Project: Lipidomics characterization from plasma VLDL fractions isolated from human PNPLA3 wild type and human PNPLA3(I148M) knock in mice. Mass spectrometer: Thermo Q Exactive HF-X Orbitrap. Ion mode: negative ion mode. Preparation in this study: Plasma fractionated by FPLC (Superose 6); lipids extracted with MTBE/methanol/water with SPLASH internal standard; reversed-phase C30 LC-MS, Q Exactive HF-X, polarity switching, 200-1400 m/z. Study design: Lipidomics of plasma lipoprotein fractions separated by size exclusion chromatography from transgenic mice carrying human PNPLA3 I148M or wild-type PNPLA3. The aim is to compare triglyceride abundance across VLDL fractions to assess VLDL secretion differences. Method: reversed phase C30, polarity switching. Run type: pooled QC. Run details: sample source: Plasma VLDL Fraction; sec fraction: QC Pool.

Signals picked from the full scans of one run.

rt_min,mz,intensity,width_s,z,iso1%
22.52,751.719,1.6e6,251,-,-
22.52,779.750,1.1e6,78,-,-
22.53,667.625,3.2e6,276,-,-
22.55,248.901,1.3e6,35,-,-
22.56,653.609,9.4e5,281,-,-
22.58,695.656,2.6e6,276,1,51
22.58,471.405,6.7e5,110,-,-
22.59,669.630,5.0e5,99,-,-
22.62,248.896,5.6e5,5,-,-
22.65,249.046,1.2e6,3,-,-
22.65,724.691,1.2e6,103,-,-
22.65,808.785,5.5e5,46,1,37
22.71,293.176,7.2e5,281,-,-
22.72,248.901,1.2e6,18,-,-
22.77,248.962,3.4e7,8,-,-
22.77,691.699,7.6e5,24,1,48
22.77,263.985,6.7e5,8,-,-
22.77,267.068,5.8e5,9,-,-
22.77,330.112,5.5e5,8,-,-
22.77,873.903,4.1e5,11,1,71
22.77,374.907,4.1e5,7,-,-
22.77,963.971,3.8e5,8,1,62
22.77,244.055,3.7e5,8,-,-
22.78,357.104,3.4e7,9,1,11
22.78,315.093,7.3e6,10,1,10
22.78,243.110,4.9e6,261,1,11
22.78,279.087,3.1e6,12,-,-
22.78,343.088,2.4e6,9,1,12
22.78,316.948,2.1e6,7,-,-
22.78,275.100,1.2e6,178,1,11
22.78,281.084,1.0e6,12,-,-
22.78,453.432,6.1e5,193,1,39
22.78,306.919,5.3e5,8,-,-
22.78,425.401,4.7e5,164,-,-
22.78,859.887,4.4e5,10,1,81
22.78,553.523,4.1e5,9,1,39
22.78,355.088,4.0e5,8,-,-
22.78,411.385,4.0e5,72,1,32
22.78,935.939,3.8e5,8,1,68
22.78,369.103,3.8e5,7,-,-
22.80,729.617,3.0e6,216,1,52
22.80,286.066,3.0e6,9,1,9
22.80,229.094,2.2e6,270,-,-
22.80,383.080,1.8e6,11,1,12
22.80,265.071,1.7e6,9,-,-
22.80,663.668,1.2e6,14,1,53
22.80,226.979,1.1e6,444,-,-
22.80,677.683,1.1e6,15,1,46
22.80,452.924,1.1e6,9,-,-
22.80,707.694,1.1e6,8,1,55
22.80,248.897,9.9e5,5,-,-
22.80,371.119,9.2e5,11,-,-
22.80,467.448,7.4e5,215,1,36
22.80,719.730,6.6e5,9,-,-
22.80,331.973,6.2e5,8,-,-
22.80,701.586,5.5e5,189,-,-
22.80,343.124,5.3e5,11,-,-
22.80,248.940,5.1e5,55,-,-
22.80,747.762,5.1e5,21,1,60
22.80,353.955,5.1e5,8,-,-
22.80,775.793,5.1e5,13,1,46
22.80,665.649,5.0e5,7,1,53
22.80,299.098,4.9e5,10,-,-
22.80,831.856,4.6e5,8,1,68
22.80,845.872,4.5e5,8,1,74
22.80,791.788,4.5e5,19,-,-
22.80,817.840,4.4e5,8,1,69
22.80,887.920,3.8e5,7,1,74
22.80,721.710,3.8e5,9,1,51
22.80,803.824,3.7e5,32,1,76
22.81,746.615,2.2e6,229,1,30
22.81,249.964,1.8e6,9,1,19
22.81,735.726,9.0e5,11,1,51
22.81,483.443,6.0e5,70,1,32
22.81,763.756,5.6e5,10,1,60
22.81,915.951,4.5e5,6,1,54
22.81,693.679,4.4e5,10,-,-
22.81,637.618,4.2e5,7,1,46
22.81,1097.974,4.0e5,48,-,-
22.82,289.116,2.0e6,284,-,-
22.90,1365.976,4.4e5,253,-,-
22.91,835.813,7.4e5,215,-,-
22.91,502.904,5.1e5,151,-,-
22.93,249.044,1.3e6,8,-,-
23.00,248.945,4.1e5,40,-,-
23.03,249.002,3.8e5,26,-,-
23.06,249.049,9.1e5,8,-,-
23.16,248.905,8.4e5,6,-,-
23.18,723.688,2.0e6,260,-,-
23.18,557.505,6.1e5,333,-,-
23.19,807.782,8.9e5,215,-,-
23.19,709.675,4.8e5,185,-,-
23.21,248.898,9.4e5,11,-,-
23.21,529.474,5.5e5,301,-,-
23.21,697.661,4.2e5,152,1,33
23.25,836.816,4.9e5,150,-,-
23.28,737.703,4.4e5,224,-,-
23.36,248.940,4.3e5,17,-,-
23.40,543.028,3.9e5,44,-,-
23.41,518.916,4.9e5,178,-,-
23.49,249.045,1.2e6,20,-,-
23.49,780.753,6.5e5,150,-,-
23.50,249.002,4.0e5,18,-,-
23.68,457.389,7.7e5,256,-,-
23.71,249.048,1.1e6,15,-,-
23.72,516.919,3.8e5,136,-,-
23.73,248.949,4.0e5,39,-,-
23.76,753.724,3.9e5,17,-,-
23.81,248.902,1.3e6,22,-,-
23.91,249.046,1.2e6,27,-,-
23.92,248.941,4.6e5,32,-,-
24.00,248.989,2.0e6,1150,-,-
24.00,248.904,9.9e5,7,-,-
24.00,797.604,3.9e5,137,-,-
24.04,863.844,5.8e5,150,-,-
24.26,891.875,5.1e5,62,-,-
24.28,248.903,1.2e6,10,-,-
24.34,528.470,2.5e6,326,-,-
24.34,249.046,1.2e6,16,-,-
24.34,542.487,6.4e5,153,-,-
24.36,513.452,1.4e6,319,-,-
24.36,813.599,5.4e5,149,-,-
24.39,248.898,1.1e6,6,-,-
24.43,500.439,1.5e6,301,-,-
24.43,317.082,4.6e5,134,-,-
24.46,427.972,6.6e5,148,-,-
24.47,248.941,4.4e5,46,-,-
24.47,249.002,4.2e5,14,-,-
24.65,864.847,4.4e5,151,-,-
24.67,499.436,3.9e6,301,-,-
24.73,514.455,5.9e5,152,-,-
24.75,249.006,4.8e5,65,-,-
24.76,426.968,6.5e6,149,-,-
24.76,527.467,6.3e6,331,-,-
24.76,249.045,1.3e6,20,-,-
24.85,486.424,5.0e5,260,-,-
24.85,772.959,3.8e5,66,-,-
24.91,743.596,3.9e5,120,-,-
24.93,709.645,3.9e5,170,-,-
24.99,249.043,1.1e6,10,-,-
25.04,249.050,6.1e5,4,-,-
25.08,485.421,1.2e6,283,-,-
25.14,249.045,1.2e6,17,-,-
25.14,248.945,5.0e5,66,-,-
25.15,248.905,7.2e5,5,-,-
25.18,248.941,4.2e5,15,-,-
25.21,248.899,1.1e6,10,-,-
25.25,248.906,5.8e5,5,-,-
25.25,230.047,5.4e5,156,-,-
25.28,249.041,4.9e5,8,-,-
25.28,249.051,4.4e5,7,-,-
25.30,229.044,8.3e6,159,-,-
25.31,251.092,5.5e5,9,-,-
25.33,329.108,1.1e7,7,1,12
25.33,261.121,3.8e6,7,1,10
25.33,299.098,7.4e5,7,-,-
25.33,247.105,7.1e5,263,-,-
25.33,367.135,6.1e5,10,-,-
25.33,201.099,5.1e5,10,-,-
25.33,231.110,4.4e5,5,-,-
25.33,343.124,4.2e5,9,-,-
25.34,215.115,5.3e6,7,1,10
25.34,452.924,1.2e6,5,-,-
25.34,588.899,5.8e5,6,-,-
25.34,375.164,4.3e5,6,-,-
25.34,415.157,4.2e5,6,-,-
25.36,316.948,2.6e6,6,1,7
25.36,427.156,1.1e6,7,1,14
25.36,313.163,7.5e5,6,-,-
25.36,359.169,5.2e5,6,-,-
25.36,227.028,4.8e5,8,-,-
25.36,656.887,3.9e5,7,-,-
25.37,343.174,1.1e6,5,1,10
25.37,329.158,1.1e6,6,-,-
25.37,457.167,1.1e6,6,1,15
25.37,389.180,7.2e5,5,-,-
25.37,310.931,6.0e5,7,-,-
25.37,362.942,5.3e5,7,-,-
25.37,378.919,4.1e5,6,-,-
25.37,386.130,3.9e5,7,-,-
25.39,242.944,9.7e5,8,-,-
25.39,471.944,5.8e5,14,-,-
25.39,294.954,5.6e5,8,1,18
25.39,299.919,4.1e5,11,-,-
25.40,226.966,1.3e6,7,1,15
25.41,254.991,5.3e5,6,-,-
25.41,362.876,4.4e5,11,-,-
25.43,248.897,4.1e5,6,-,-
25.49,235.926,6.5e6,10,1,5
25.49,257.939,1.3e6,12,-,-
25.49,215.868,7.1e5,6,-,-
25.49,233.931,4.6e5,9,-,-
25.49,239.950,4.6e5,8,-,-
25.49,217.865,4.6e5,6,-,-
25.49,259.936,4.5e5,9,-,-
25.49,207.931,3.9e5,9,-,-
25.51,225.897,1.2e6,6,-,-
25.51,212.911,4.5e5,12,-,-
25.63,539.788,3.7e5,9,-,-
25.69,231.932,2.5e6,4,-,-
